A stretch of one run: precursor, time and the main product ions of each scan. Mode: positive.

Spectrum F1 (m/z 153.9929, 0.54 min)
ProductMz	INTENSITY
78.9942	40
90.9465	34
97.0084	100
102.0111	27
120.9379	13
122.9694	27
123.0058	24
140.9765	27
141.9882	19
150.9630	16

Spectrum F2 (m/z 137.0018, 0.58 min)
ProductMz	INTENSITY
76.9924	10
77.9851	24
86.0026	37
86.9917	56
95.0095	100
95.9991	39
97.0025	12
104.0140	33
116.0053	31
125.0144	10

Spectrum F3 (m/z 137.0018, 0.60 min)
ProductMz	INTENSITY
77.9868	16
78.9944	10
86.0008	15
86.9922	72
95.0078	77
95.9994	100
97.0040	10
104.0154	37
116.0072	8
125.0090	16

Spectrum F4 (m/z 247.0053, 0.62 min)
ProductMz	INTENSITY
125.0005	19
140.9975	22
143.0121	35
143.9840	30
159.0065	100
168.9185	19
168.9925	35
171.9050	27
186.9286	24
187.0013	80

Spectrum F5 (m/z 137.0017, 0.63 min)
ProductMz	INTENSITY
77.9882	24
86.0036	33
86.9925	54
95.0091	100
95.9996	77
97.0065	8
102.9521	7
104.0127	30
116.0057	31
125.0113	8

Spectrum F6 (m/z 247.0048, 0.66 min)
ProductMz	INTENSITY
125.0029	40
143.0101	32
143.9827	38
153.8939	24
159.0067	100
168.9178	27
168.9924	34
171.9043	25
186.9292	35
187.0028	78

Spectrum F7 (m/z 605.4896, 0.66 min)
ProductMz	INTENSITY
152.9478	56
155.9336	12
168.9644	13
170.9567	100
171.9598	13
188.9678	17
247.9336	13
545.4902	77
545.9918	20
575.9932	11

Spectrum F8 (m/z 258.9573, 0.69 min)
ProductMz	INTENSITY
134.9558	100
136.9527	61
150.9500	23
152.9513	63
154.9617	48
168.9632	34
170.9636	28
178.9460	39
180.9420	28
198.9544	55

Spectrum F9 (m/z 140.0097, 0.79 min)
ProductMz	INTENSITY
78.9615	15
78.9970	39
79.0160	23
80.9889	11
97.0080	100
99.0032	75
117.0108	12
122.9788	16
124.9627	36
135.9838	13

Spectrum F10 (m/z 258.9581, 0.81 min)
ProductMz	INTENSITY
79.0216	22
81.0166	19
122.9425	19
134.9548	58
136.9503	66
150.9546	20
152.9514	56
154.9651	100
178.9498	24
198.9573	18

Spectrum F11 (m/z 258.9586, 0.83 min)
ProductMz	INTENSITY
79.0188	59
102.9127	28
122.9423	17
134.9567	62
136.9509	100
138.9516	20
152.9624	43
153.9708	26
154.9622	79
168.9590	22

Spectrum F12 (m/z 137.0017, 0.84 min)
ProductMz	INTENSITY
77.9883	25
86.0005	50
86.9916	40
95.0093	90
95.9980	100
97.9944	9
104.0128	33
116.0067	17
117.0047	9
125.0123	8

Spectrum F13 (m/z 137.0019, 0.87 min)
ProductMz	INTENSITY
77.9872	37
86.0043	31
86.9926	75
87.9260	13
95.0105	97
95.9973	100
96.9947	12
104.0141	41
107.0026	17
116.0052	18

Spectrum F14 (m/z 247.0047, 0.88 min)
ProductMz	INTENSITY
125.0012	26
140.9974	30
143.0110	67
143.9841	40
159.0062	100
168.9177	24
168.9897	31
171.9043	32
186.9298	42
187.0026	54

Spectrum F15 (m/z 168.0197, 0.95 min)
ProductMz	INTENSITY
92.9886	22
100.0011	100
101.0007	40
101.9967	65
108.0170	95
109.0074	36
111.0028	19
118.0079	13
138.0174	29
151.9973	15

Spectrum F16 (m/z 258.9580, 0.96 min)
ProductMz	INTENSITY
81.0150	50
101.9495	46
119.9608	27
134.9552	75
136.9560	100
139.0145	23
152.9514	85
152.9665	79
154.9622	52
162.9445	22

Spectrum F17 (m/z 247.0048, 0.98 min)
ProductMz	INTENSITY
125.0012	24
143.0119	51
143.9821	26
153.8929	18
159.0068	100
168.9198	18
168.9918	21
171.9034	32
186.9294	46
187.0006	44

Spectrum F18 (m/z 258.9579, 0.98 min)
ProductMz	INTENSITY
79.0228	25
122.9409	30
125.9651	17
134.9565	95
136.9542	44
152.9652	100
154.9640	73
156.9475	16
170.9605	21
180.9366	25

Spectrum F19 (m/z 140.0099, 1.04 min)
ProductMz	INTENSITY
78.9973	43
80.9914	19
88.9932	15
89.9949	11
97.0073	84
99.0026	100
110.0099	13
115.0170	14
122.9847	18
124.9649	13

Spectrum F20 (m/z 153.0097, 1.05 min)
ProductMz	INTENSITY
78.9947	45
90.9807	24
97.0092	100
104.9976	24
108.9889	23
110.0188	21
123.0081	22
138.9982	16
140.9794	35
141.0163	35

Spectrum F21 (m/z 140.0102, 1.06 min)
ProductMz	INTENSITY
78.9934	13
80.9909	17
88.9991	24
97.0073	100
97.9948	17
99.0023	60
117.0073	18
119.0164	12
124.9656	47
125.9708	22

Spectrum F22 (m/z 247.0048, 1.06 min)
ProductMz	INTENSITY
125.0007	20
140.9972	24
143.0109	45
143.9823	30
153.8958	16
159.0080	100
168.9908	21
171.9064	20
186.9283	36
187.0021	73

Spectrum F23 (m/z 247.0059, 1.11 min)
ProductMz	INTENSITY
125.0007	25
140.9955	12
143.0143	27
143.9832	30
159.0075	100
168.9176	18
168.9896	24
171.9057	14
186.9258	24
187.0019	61

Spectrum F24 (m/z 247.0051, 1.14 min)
ProductMz	INTENSITY
125.0007	20
140.9978	18
143.0118	42
143.9834	30
153.8951	18
159.0060	100
168.9176	21
168.9918	28
186.9292	30
187.0019	75

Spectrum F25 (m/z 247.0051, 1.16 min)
ProductMz	INTENSITY
125.0003	37
143.0115	31
143.9825	49
153.8944	26
159.0075	100
168.9172	23
168.9915	34
171.9029	21
186.9290	34
187.0026	85

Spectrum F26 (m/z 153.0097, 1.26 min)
ProductMz	INTENSITY
78.9941	49
97.0089	100
101.0144	38
108.9892	21
110.0187	30
118.0163	21
123.0080	28
132.0136	19
140.9792	25
141.0168	20

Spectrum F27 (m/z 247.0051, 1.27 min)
ProductMz	INTENSITY
125.0013	19
140.9966	37
143.0133	71
143.9836	32
159.0069	100
168.9165	16
168.9900	65
171.9049	32
186.9296	33
187.0018	97

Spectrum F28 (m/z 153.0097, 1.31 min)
ProductMz	INTENSITY
78.9970	30
97.0076	100
100.9950	15
101.0142	15
104.9976	13
118.0195	17
125.9554	12
132.0141	11
140.9784	28
141.0170	16

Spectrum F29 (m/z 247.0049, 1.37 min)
ProductMz	INTENSITY
125.0024	21
125.9691	11
140.9957	18
143.0119	32
143.9828	61
159.0063	100
168.9907	18
186.9277	17
187.0029	72
189.9154	13

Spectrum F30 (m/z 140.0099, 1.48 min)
ProductMz	INTENSITY
80.9879	22
97.0071	99
98.9987	100
101.9927	21
110.0062	56
117.0120	22
122.9700	28
124.9646	38
125.9713	48
127.9573	30

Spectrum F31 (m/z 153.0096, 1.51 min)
ProductMz	INTENSITY
78.9943	32
88.9917	15
97.0071	100
101.0134	39
108.9927	16
109.0115	15
123.0070	41
140.9793	40
141.0156	30
142.9961	17

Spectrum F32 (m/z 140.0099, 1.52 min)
ProductMz	INTENSITY
78.9952	33
80.9936	37
95.9969	16
96.9898	23
97.0053	69
97.9959	44
99.0027	100
103.9929	16
124.9637	50
125.0059	46

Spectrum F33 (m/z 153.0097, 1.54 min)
ProductMz	INTENSITY
78.9961	51
88.9931	11
97.0069	100
101.0144	29
115.0190	16
118.0187	20
122.9680	11
123.0081	20
140.9798	14
141.0188	48

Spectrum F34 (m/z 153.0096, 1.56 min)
ProductMz	INTENSITY
88.9934	28
97.0088	92
101.0118	33
104.9943	26
108.9897	29
109.0113	31
110.0174	62
118.0168	47
140.9789	57
141.0146	100

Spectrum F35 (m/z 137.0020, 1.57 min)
ProductMz	INTENSITY
77.9883	50
85.0459	8
86.0036	40
86.9928	85
95.0089	52
95.9986	100
104.0135	42
116.0069	17
118.9492	12
125.0103	11

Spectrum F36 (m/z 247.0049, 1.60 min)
ProductMz	INTENSITY
143.0111	47
143.9824	37
153.8937	25
159.0080	100
168.9174	30
168.9905	49
171.9066	48
186.9266	66
187.0031	81
189.9155	21

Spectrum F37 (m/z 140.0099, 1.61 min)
ProductMz	INTENSITY
78.9971	67
79.0178	14
92.9866	18
96.9670	12
97.0079	100
98.9854	12
99.0022	36
117.0129	12
119.0122	14
127.0382	15

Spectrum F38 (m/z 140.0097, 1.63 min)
ProductMz	INTENSITY
78.9685	21
78.9964	84
88.9922	31
90.9663	26
97.0048	100
99.0016	82
115.0195	20
118.9958	20
124.9667	24
127.9521	22

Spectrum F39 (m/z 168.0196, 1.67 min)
ProductMz	INTENSITY
100.0009	100
101.0073	37
101.9975	64
103.0015	17
108.0162	97
109.0065	41
110.0092	27
111.0039	24
138.0189	89
138.9924	19

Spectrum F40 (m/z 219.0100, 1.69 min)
ProductMz	INTENSITY
97.0072	6
122.9859	15
125.9729	5
134.9571	10
136.0624	6
140.9970	19
143.9841	39
158.9497	5
159.0070	100
219.0133	9

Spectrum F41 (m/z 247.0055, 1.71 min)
ProductMz	INTENSITY
140.9971	42
143.0121	54
143.9836	31
153.8945	46
159.0074	100
168.9183	46
168.9900	31
171.9049	58
186.9268	56
187.0027	54

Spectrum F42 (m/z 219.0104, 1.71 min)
ProductMz	INTENSITY
97.0030	5
99.0053	8
120.9839	6
125.9720	6
140.9969	7
142.9725	7
143.9302	6
143.9828	40
158.9505	6
159.0067	100

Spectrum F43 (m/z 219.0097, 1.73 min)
ProductMz	INTENSITY
99.0040	6
110.9839	5
125.9725	9
140.9954	13
143.9274	7
143.9835	40
145.9780	6
158.9539	16
159.0070	100
219.0105	18

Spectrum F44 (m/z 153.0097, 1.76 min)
ProductMz	INTENSITY
78.9971	28
79.0200	12
97.0070	100
110.0202	25
118.0162	25
122.9693	10
123.0079	40
140.9789	16
141.0143	19
141.9906	13

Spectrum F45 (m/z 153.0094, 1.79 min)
ProductMz	INTENSITY
78.9938	29
97.0055	100
101.0136	41
110.0179	17
115.0200	17
123.0101	26
132.0143	17
140.9812	30
141.0160	37
150.9682	19

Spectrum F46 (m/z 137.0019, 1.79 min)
ProductMz	INTENSITY
76.9989	17
77.9849	23
86.0035	45
86.9926	53
95.0110	100
95.9976	72
96.9983	13
102.9541	12
104.0138	36
116.0032	24

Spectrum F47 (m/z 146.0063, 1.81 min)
ProductMz	INTENSITY
88.9705	36
90.9482	100
95.9987	50
100.9429	33
104.0124	38
107.9522	37
108.9573	62
116.9084	51
123.9874	39
134.9180	77

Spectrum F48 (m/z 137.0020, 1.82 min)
ProductMz	INTENSITY
77.9867	29
78.9938	10
86.0019	9
86.9926	63
95.0082	100
95.9987	82
97.0013	11
104.0136	49
116.0059	21
125.0171	10

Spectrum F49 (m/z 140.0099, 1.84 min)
ProductMz	INTENSITY
78.9957	58
80.9936	37
88.9924	17
90.9818	21
97.0087	91
99.0024	100
122.9681	25
124.9662	32
125.0030	51
125.9745	24

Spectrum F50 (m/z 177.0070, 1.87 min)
ProductMz	INTENSITY
86.0029	30
86.9993	10
95.0088	100
96.0047	30
104.0139	38
105.0129	16
116.0049	16
117.0030	13
118.0021	11
125.0104	12

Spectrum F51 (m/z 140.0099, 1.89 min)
ProductMz	INTENSITY
78.9964	73
80.9940	43
97.0063	100
99.0022	55
101.0055	13
110.0110	23
120.0203	13
124.9622	36
125.9749	16
127.9902	12

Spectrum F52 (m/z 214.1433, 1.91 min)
ProductMz	INTENSITY
79.0208	4
86.0027	33
95.0092	100
96.0804	14
104.0144	46
109.9866	7
116.0051	21
125.0107	10
142.0872	58
146.0077	25

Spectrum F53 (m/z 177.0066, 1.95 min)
ProductMz	INTENSITY
86.0024	23
86.9931	10
95.0092	100
96.0063	22
97.0032	11
104.0141	28
105.0115	10
117.0028	17
117.9996	10
125.0121	10

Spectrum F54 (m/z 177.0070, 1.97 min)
ProductMz	INTENSITY
86.0035	23
86.9915	10
95.0092	100
96.0061	22
97.0057	11
104.0145	51
116.0055	24
117.0043	20
125.0098	14
126.0086	12

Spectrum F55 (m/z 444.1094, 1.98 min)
ProductMz	INTENSITY
183.0255	18
186.9898	12
201.0537	14
256.0428	14
256.0929	14
275.0653	13
317.9743	12
405.1007	100
406.1033	12
414.1103	75

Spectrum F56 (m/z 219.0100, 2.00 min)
ProductMz	INTENSITY
88.9954	6
99.0053	7
140.9974	17
141.9954	6
143.9814	59
145.9808	9
158.9503	13
159.0071	100
161.0055	7
219.0101	18

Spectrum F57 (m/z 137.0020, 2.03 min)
ProductMz	INTENSITY
77.9861	31
86.0032	41
86.9921	82
87.9984	10
95.0097	100
95.9987	78
97.0046	10
104.0135	44
105.0113	9
116.0026	15

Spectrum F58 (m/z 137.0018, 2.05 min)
ProductMz	INTENSITY
77.9863	39
78.0122	4
84.0181	5
86.0041	44
86.9925	82
87.9920	5
95.0089	100
95.9976	84
104.0147	43
116.0086	5

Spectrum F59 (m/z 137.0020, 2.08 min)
ProductMz	INTENSITY
77.9876	15
78.9932	8
86.0046	15
86.9926	62
95.0090	100
95.9989	66
97.0031	14
104.0146	33
107.9886	10
116.0081	10

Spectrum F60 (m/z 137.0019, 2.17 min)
ProductMz	INTENSITY
77.9868	27
86.0035	16
86.9934	66
95.0088	74
95.9982	100
97.0024	14
104.0140	90
116.0054	15
117.9993	16
125.0107	16

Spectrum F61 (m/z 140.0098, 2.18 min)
ProductMz	INTENSITY
78.9939	30
80.9816	20
97.0072	100
99.0023	62
110.0051	14
117.0146	11
119.0180	20
124.9623	65
125.0026	19
126.9758	12

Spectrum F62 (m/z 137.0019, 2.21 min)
ProductMz	INTENSITY
76.9976	11
77.9874	21
86.0032	53
86.9929	78
95.0097	80
95.9984	86
97.0018	12
104.0137	100
108.0067	8
116.0065	21

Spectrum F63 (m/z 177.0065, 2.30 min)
ProductMz	INTENSITY
86.0028	26
86.9956	9
95.0082	100
96.0056	36
104.0141	39
105.0123	10
116.0059	19
117.0028	10
125.0099	14
126.0086	10

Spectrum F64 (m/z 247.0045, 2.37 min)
ProductMz	INTENSITY
90.9029	15
143.0124	27
143.9842	44
153.8934	16
159.0069	100
168.9922	30
171.9046	32
186.9286	47
187.0021	41
189.9135	14

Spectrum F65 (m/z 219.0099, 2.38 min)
ProductMz	INTENSITY
97.0054	8
98.9965	6
125.9722	6
140.9960	14
143.9284	9
143.9834	44
158.9536	22
159.0066	100
201.0026	6
219.0093	11

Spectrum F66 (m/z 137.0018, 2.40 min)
ProductMz	INTENSITY
76.9954	11
77.9870	23
86.0031	30
86.9927	78
87.9949	22
95.0087	100
95.9993	78
97.0056	9
104.0145	38
116.0046	9

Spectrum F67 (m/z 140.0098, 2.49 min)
ProductMz	INTENSITY
78.9562	20
78.9948	47
80.9928	32
89.9930	31
97.0063	100
99.0024	66
104.9602	33
108.9904	21
124.9629	45
125.9710	22

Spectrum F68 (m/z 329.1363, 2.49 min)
ProductMz	INTENSITY
79.0204	19
149.1300	15
166.9453	13
187.0219	14
212.1351	12
223.0658	15
227.0501	14
245.0846	16
251.0641	15
329.1325	100

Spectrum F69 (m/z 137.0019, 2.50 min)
ProductMz	INTENSITY
77.9872	20
86.0028	52
86.9925	82
87.9973	18
95.0090	93
95.9980	100
97.0018	17
99.0073	17
104.0144	66
116.0084	22

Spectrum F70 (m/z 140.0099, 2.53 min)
ProductMz	INTENSITY
78.9950	32
80.9917	15
88.9867	11
89.9876	13
97.0056	68
99.0031	100
106.9899	12
117.0155	35
124.9625	37
125.9503	11

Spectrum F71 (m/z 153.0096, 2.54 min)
ProductMz	INTENSITY
78.9981	28
79.0199	11
97.0076	100
101.0151	48
104.9585	10
109.0084	17
118.0169	13
123.0074	23
140.9806	30
141.0185	22

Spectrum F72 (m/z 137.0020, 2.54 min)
ProductMz	INTENSITY
77.9876	18
86.0032	22
86.9930	79
87.9953	12
95.0088	82
95.9991	100
97.0020	10
104.0150	47
116.0032	24
125.0124	12

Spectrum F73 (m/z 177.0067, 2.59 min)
ProductMz	INTENSITY
86.0023	34
86.9931	12
95.0084	100
96.0024	28
97.0037	16
104.0142	47
105.0116	15
116.0045	27
117.0040	26
126.0099	10

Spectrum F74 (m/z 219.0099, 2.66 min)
ProductMz	INTENSITY
99.0006	7
125.9734	8
140.9979	10
142.9764	6
143.9848	29
158.9379	5
158.9619	9
159.0073	100
161.0003	9
219.0130	15

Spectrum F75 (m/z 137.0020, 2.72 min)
ProductMz	INTENSITY
76.9970	8
77.9860	32
86.0041	52
86.9915	83
87.9270	6
95.0090	100
95.9986	92
104.0145	47
116.0061	27
125.0126	8

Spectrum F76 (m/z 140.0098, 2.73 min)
ProductMz	INTENSITY
97.0068	100
97.9950	19
98.9998	45
100.0063	18
106.0119	14
108.9861	19
110.0083	31
117.0144	29
122.9700	16
124.9643	89

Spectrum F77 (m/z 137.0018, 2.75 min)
ProductMz	INTENSITY
76.9961	10
77.9873	12
86.0015	23
86.9923	72
87.9953	15
95.0089	93
95.9988	100
97.0073	15
104.0157	36
116.0057	25

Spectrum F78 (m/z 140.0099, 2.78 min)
ProductMz	INTENSITY
80.9921	22
88.9948	15
97.0067	100
98.9465	15
99.0053	96
106.0100	17
107.0000	23
117.0158	19
124.9647	35
126.9797	19

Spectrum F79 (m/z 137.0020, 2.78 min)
ProductMz	INTENSITY
76.9974	10
77.9856	27
86.0029	49
86.9925	91
87.9981	13
95.0091	93
95.9980	100
96.9992	12
104.0137	73
116.0043	13

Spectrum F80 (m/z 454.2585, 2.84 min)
ProductMz	INTENSITY
91.0539	47
95.0864	25
120.0789	25
133.0685	24
147.1177	22
274.1596	22
330.1886	24
395.0320	25
436.2476	100
437.2533	37

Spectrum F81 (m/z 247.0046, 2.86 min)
ProductMz	INTENSITY
90.9024	30
143.0118	50
143.9843	42
153.8936	39
159.0072	100
168.9162	39
168.9908	24
171.9041	56
186.9278	76
187.0020	52

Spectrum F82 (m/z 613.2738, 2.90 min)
ProductMz	INTENSITY
150.0550	12
178.0867	6
195.0653	100
196.0665	6
204.1033	8
236.1281	16
237.1290	3
448.1977	94
449.2007	17
613.2807	85

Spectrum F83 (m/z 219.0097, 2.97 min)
ProductMz	INTENSITY
97.0076	6
120.9750	6
122.9836	6
125.9690	8
140.9948	15
143.9827	55
158.9520	5
159.0078	100
200.9954	7
219.0095	24

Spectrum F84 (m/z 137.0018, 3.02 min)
ProductMz	INTENSITY
76.9953	13
77.9875	35
86.0027	35
86.9928	100
87.9956	8
95.0089	85
95.9982	84
97.0042	9
104.0136	25
116.0067	10

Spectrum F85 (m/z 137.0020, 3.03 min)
ProductMz	INTENSITY
77.9867	21
80.0127	7
86.0021	19
86.9921	100
95.0086	90
95.9993	96
97.0037	13
104.0150	33
116.0074	18
125.0095	13

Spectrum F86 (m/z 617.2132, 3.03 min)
ProductMz	INTENSITY
303.1141	13
331.1050	12
345.1257	11
347.1376	17
358.0929	14
373.1186	30
374.1218	13
405.1451	100
406.1496	18
617.2185	77

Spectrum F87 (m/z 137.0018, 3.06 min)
ProductMz	INTENSITY
77.9784	14
77.9882	17
86.0021	37
86.9923	75
95.0086	100
95.9983	80
97.0052	15
104.0133	48
116.0077	23
125.0116	15

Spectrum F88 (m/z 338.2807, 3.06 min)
ProductMz	INTENSITY
101.9512	3
111.0915	3
116.0705	10
125.1060	5
142.0867	10
154.1353	5
166.1342	6
226.1554	34
227.1599	3
338.2797	100

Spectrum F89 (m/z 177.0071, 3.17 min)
ProductMz	INTENSITY
86.0032	28
86.9992	11
95.0088	100
96.0050	24
104.0131	40
105.0105	11
116.0064	13
117.0032	23
126.0104	8
147.0060	10

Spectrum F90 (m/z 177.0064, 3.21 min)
ProductMz	INTENSITY
76.9981	8
86.0019	31
86.9937	17
95.0091	100
96.0060	22
97.0050	9
104.0141	42
116.0065	18
117.0024	20
125.0103	9

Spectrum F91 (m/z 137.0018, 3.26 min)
ProductMz	INTENSITY
74.0128	6
77.9873	26
86.0040	32
86.9929	80
95.0082	100
95.9985	86
97.0038	15
104.0151	27
116.0039	6
125.0106	10

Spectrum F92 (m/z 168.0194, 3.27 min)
ProductMz	INTENSITY
78.0150	15
100.0004	86
101.0021	28
101.9975	63
102.9718	16
108.0169	100
109.0083	47
110.0041	13
111.0053	25
138.0173	20

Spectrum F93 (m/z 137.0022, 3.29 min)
ProductMz	INTENSITY
77.9880	28
86.0036	26
86.9922	83
87.9976	10
95.0098	100
95.9984	80
97.0045	12
104.0151	60
116.0068	9
125.0099	10

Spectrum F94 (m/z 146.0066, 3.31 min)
ProductMz	INTENSITY
70.9597	48
80.0125	37
86.9906	97
91.9499	100
95.0105	36
96.0059	32
104.0105	68
117.9119	31
124.9869	34
134.9199	86

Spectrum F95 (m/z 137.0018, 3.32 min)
ProductMz	INTENSITY
77.9872	48
86.0020	25
86.9926	100
87.9970	10
95.0087	72
95.9972	41
97.0062	7
104.0145	36
116.0070	16
125.0104	8

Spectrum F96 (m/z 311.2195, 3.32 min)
ProductMz	INTENSITY
74.9299	45
76.9267	41
154.9423	40
170.9531	18
172.9532	100
188.9651	45
190.9631	74
232.9547	25
250.9668	37
311.2227	83

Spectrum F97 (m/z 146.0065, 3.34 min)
ProductMz	INTENSITY
86.9924	56
90.9464	76
95.0066	77
95.9987	100
97.0045	45
104.0150	82
116.0077	51
116.9104	37
125.0104	63
134.9218	42

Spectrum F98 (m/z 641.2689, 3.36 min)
ProductMz	INTENSITY
150.0528	6
178.0852	24
195.0651	100
196.0690	17
236.1274	21
436.1985	7
448.1981	45
449.2050	13
613.2780	35
641.2770	22

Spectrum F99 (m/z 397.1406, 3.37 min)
ProductMz	INTENSITY
121.0266	23
149.0242	68
151.0306	13
155.9932	8
167.0358	100
168.0416	12
181.0506	27
189.1031	14
217.0956	64
218.1007	19

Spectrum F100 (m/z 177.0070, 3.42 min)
ProductMz	INTENSITY
86.0026	30
86.9945	13
87.9968	10
95.0082	100
96.0037	24
104.0142	45
105.0121	12
116.0056	20
117.0039	18
125.0096	14

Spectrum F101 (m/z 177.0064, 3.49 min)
ProductMz	INTENSITY
86.0030	40
86.9935	12
95.0088	100
96.0066	26
97.0052	15
104.0138	50
105.0124	10
116.0068	20
117.0036	21
126.0075	12

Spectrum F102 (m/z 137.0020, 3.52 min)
ProductMz	INTENSITY
77.9856	29
86.0026	40
86.9918	85
95.0094	100
95.9974	40
97.0023	15
104.0143	68
107.0037	12
107.0670	15
116.0070	57

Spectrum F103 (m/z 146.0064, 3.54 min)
ProductMz	INTENSITY
77.9877	20
86.0028	64
86.9943	41
90.9462	20
95.0083	100
95.9805	21
95.9981	46
104.0131	73
108.9564	22
118.9833	13

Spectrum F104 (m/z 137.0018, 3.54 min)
ProductMz	INTENSITY
77.9889	7
86.0042	17
86.9921	74
95.0086	100
95.9983	81
97.0040	16
104.0143	45
105.0027	12
116.0051	13
125.0096	10

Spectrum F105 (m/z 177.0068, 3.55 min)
ProductMz	INTENSITY
86.0031	29
86.9987	13
95.0088	100
96.0068	22
97.0038	7
104.0137	44
116.0052	16
117.0036	19
118.0010	8
125.0113	10

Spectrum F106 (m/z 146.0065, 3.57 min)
ProductMz	INTENSITY
70.9569	27
86.0037	22
86.9891	51
95.0096	100
95.9968	64
99.9689	25
108.0111	21
125.9618	26
133.9581	21
136.9191	56

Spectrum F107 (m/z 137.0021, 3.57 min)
ProductMz	INTENSITY
76.9993	10
77.9863	24
86.0035	36
86.9917	73
95.0087	100
95.9972	90
97.0037	26
104.0141	80
116.0035	24
125.0123	23

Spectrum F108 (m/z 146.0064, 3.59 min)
ProductMz	INTENSITY
86.0038	27
86.9930	31
90.9486	42
95.0107	100
95.9977	31
97.0068	18
108.0088	19
116.9841	18
118.8979	21
135.9282	21

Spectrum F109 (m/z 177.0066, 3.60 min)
ProductMz	INTENSITY
76.9995	13
86.0028	38
86.9926	17
95.0087	100
96.0058	22
104.0142	62
116.0062	14
117.0020	21
125.0092	11
147.0060	11

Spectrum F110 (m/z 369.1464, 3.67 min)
ProductMz	INTENSITY
81.0697	85
123.1171	89
151.1121	65
185.0977	36
305.1358	79
315.1616	37
323.1357	41
333.1244	48
351.1367	100
369.1478	38

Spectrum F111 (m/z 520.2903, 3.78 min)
ProductMz	INTENSITY
86.0961	39
104.1074	48
124.9969	32
177.0584	9
184.0752	100
185.0789	13
331.1584	12
437.1871	10
443.2460	18
502.3443	12

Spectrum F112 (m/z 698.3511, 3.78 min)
ProductMz	INTENSITY
85.0636	16
109.1032	13
124.0390	60
125.0443	13
257.1570	10
357.1681	20
363.2307	11
365.2164	11
510.2586	20
570.2762	100

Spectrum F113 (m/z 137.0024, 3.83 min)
ProductMz	INTENSITY
77.9797	29
86.0027	35
86.9930	58
95.0112	100
95.9987	62
97.0036	22
104.0127	44
107.0029	19
116.0084	17
125.0103	20

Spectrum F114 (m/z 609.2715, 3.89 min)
ProductMz	INTENSITY
86.0939	6
105.0680	11
135.0806	6
248.0392	8
304.1046	16
374.1718	8
566.2571	17
574.2964	7
591.2593	9
609.2772	100

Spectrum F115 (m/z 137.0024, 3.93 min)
ProductMz	INTENSITY
77.9897	17
79.0219	7
86.0027	38
86.9934	61
95.0069	54
95.9978	100
97.0027	7
104.0146	51
108.0131	7
116.0073	14

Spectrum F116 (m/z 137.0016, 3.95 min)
ProductMz	INTENSITY
77.9873	40
86.0032	11
86.9924	100
95.0080	97
95.9983	78
100.9822	13
104.0137	27
105.0154	23
116.0049	40
116.9972	15

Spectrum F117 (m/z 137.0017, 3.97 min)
ProductMz	INTENSITY
77.9864	39
86.0006	20
86.9899	44
95.0076	58
95.0279	11
95.9990	100
96.9982	24
116.0065	10
116.9956	11
125.0095	16

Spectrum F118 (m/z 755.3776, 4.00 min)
ProductMz	INTENSITY
146.0210	5
365.2102	4
592.2565	5
628.3098	6
693.3758	6
711.3941	12
712.3882	5
720.3389	9
721.3508	5
755.3839	100

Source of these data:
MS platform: Maxis II HD Bruker q-TOF
Study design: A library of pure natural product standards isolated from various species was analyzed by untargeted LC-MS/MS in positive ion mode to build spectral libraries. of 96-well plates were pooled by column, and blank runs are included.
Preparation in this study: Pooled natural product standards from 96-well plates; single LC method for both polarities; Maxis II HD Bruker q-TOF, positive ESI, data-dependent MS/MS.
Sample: run type: standard
Project: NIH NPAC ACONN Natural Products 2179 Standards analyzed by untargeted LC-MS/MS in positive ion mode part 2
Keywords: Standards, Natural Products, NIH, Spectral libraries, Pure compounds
